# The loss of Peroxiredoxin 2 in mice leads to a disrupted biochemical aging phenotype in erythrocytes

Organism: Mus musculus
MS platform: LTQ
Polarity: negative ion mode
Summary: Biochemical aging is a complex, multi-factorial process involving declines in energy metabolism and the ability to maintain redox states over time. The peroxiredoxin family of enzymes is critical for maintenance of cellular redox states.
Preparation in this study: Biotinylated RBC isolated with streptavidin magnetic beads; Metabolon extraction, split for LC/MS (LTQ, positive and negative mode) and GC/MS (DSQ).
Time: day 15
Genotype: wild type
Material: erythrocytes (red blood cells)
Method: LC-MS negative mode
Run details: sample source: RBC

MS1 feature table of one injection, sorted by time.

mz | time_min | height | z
477.3 | 5.19 | 2.4e3 | -
420.4 | 5.19 | 2.2e3 | -
628.3 | 5.19 | 1.3e3 | -
146.1 | 5.20 | 4.5e3 | -
513.0 | 5.20 | 3.2e3 | -
232.1 | 5.20 | 2.9e3 | -
234.4 | 5.20 | 2.4e3 | -
468.3 | 5.20 | 2.1e3 | -
514.1 | 5.20 | 2.0e3 | -
545.5 | 5.20 | 1.1e3 | -
169.2 | 5.20 | 5.7e3 | -
401.5 | 5.20 | 4.9e3 | -
640.3 | 5.20 | 3.1e3 | 1
178.2 | 5.20 | 3.1e3 | -
741.4 | 5.20 | 2.5e3 | -
304.6 | 5.20 | 2.3e3 | -
553.6 | 5.20 | 1.6e3 | -
877.6 | 5.20 | 1.3e3 | -
578.4 | 5.20 | 1.2e3 | -
503.1 | 5.20 | 1.1e3 | -
923.5 | 5.20 | 9.6e2 | -
399.2 | 5.21 | 1.3e4 | -
221.3 | 5.21 | 1.1e4 | -
122.3 | 5.21 | 8.9e3 | -
406.3 | 5.21 | 7.6e3 | -
770.2 | 5.21 | 6.1e3 | 1
846.1 | 5.21 | 4.1e3 | 1
287.0 | 5.21 | 3.4e3 | -
356.3 | 5.21 | 3.2e3 | -
734.3 | 5.21 | 3.1e3 | -
746.4 | 5.21 | 2.4e3 | -
805.1 | 5.21 | 2.4e3 | -
246.3 | 5.21 | 2.3e3 | -
176.2 | 5.21 | 2.2e3 | -
437.2 | 5.21 | 2.1e3 | -
844.1 | 5.21 | 1.8e3 | -
505.3 | 5.21 | 1.7e3 | -
463.0 | 5.22 | 9.5e3 | -
264.3 | 5.22 | 6.4e3 | -
212.2 | 5.22 | 5.3e3 | -
220.3 | 5.22 | 4.8e3 | -
141.1 | 5.22 | 3.9e3 | -
245.2 | 5.22 | 3.7e3 | -
247.3 | 5.22 | 3.1e3 | -
542.3 | 5.22 | 1.8e3 | -
477.7 | 5.23 | 5.7e3 | -
208.2 | 5.23 | 2.9e3 | -
411.3 | 5.23 | 2.7e3 | -
500.4 | 5.23 | 2.7e3 | -
929.9 | 5.23 | 2.1e3 | -
374.3 | 5.23 | 5.7e3 | -
654.4 | 5.23 | 3.9e3 | 1
244.3 | 5.23 | 3.7e3 | -
470.3 | 5.23 | 3.6e3 | -
724.4 | 5.23 | 1.9e3 | -
260.6 | 5.23 | 1.6e3 | -
692.8 | 5.23 | 1.5e3 | -
525.3 | 5.24 | 9.8e3 | -
369.3 | 5.24 | 9.1e3 | -
510.4 | 5.24 | 6.7e3 | -
526.3 | 5.24 | 6.5e3 | -
508.4 | 5.24 | 6.0e3 | -
519.5 | 5.24 | 5.2e3 | -
425.3 | 5.24 | 5.0e3 | -
372.4 | 5.24 | 4.6e3 | -
511.3 | 5.24 | 4.4e3 | -
650.0 | 5.24 | 3.9e3 | -
240.5 | 5.24 | 3.7e3 | -
509.3 | 5.24 | 3.7e3 | -
652.2 | 5.24 | 2.8e3 | -
723.8 | 5.24 | 2.1e3 | -
268.4 | 5.25 | 1.1e4 | -
262.3 | 5.25 | 8.3e3 | -
438.2 | 5.25 | 5.9e3 | -
469.3 | 5.25 | 5.8e3 | -
361.4 | 5.25 | 5.7e3 | -
182.2 | 5.25 | 5.6e3 | -
337.4 | 5.25 | 5.5e3 | -
465.5 | 5.25 | 4.3e3 | -
499.3 | 5.25 | 3.0e3 | -
630.8 | 5.25 | 3.0e3 | -
142.3 | 5.25 | 2.7e3 | -
496.4 | 5.25 | 2.6e3 | -
491.3 | 5.25 | 2.4e3 | -
660.3 | 5.25 | 2.1e3 | -
565.3 | 5.25 | 1.9e3 | -
472.3 | 5.25 | 1.2e4 | -
459.6 | 5.25 | 1.1e4 | -
486.4 | 5.25 | 9.0e3 | -
862.2 | 5.25 | 8.8e3 | -
111.2 | 5.25 | 7.6e3 | -
745.3 | 5.25 | 6.1e3 | -
772.3 | 5.25 | 5.4e3 | -
231.2 | 5.25 | 4.7e3 | -
483.3 | 5.25 | 4.6e3 | -
450.8 | 5.25 | 4.4e3 | -
743.5 | 5.25 | 4.2e3 | -
436.3 | 5.25 | 4.2e3 | -
679.0 | 5.25 | 3.8e3 | -
668.8 | 5.25 | 2.7e3 | -
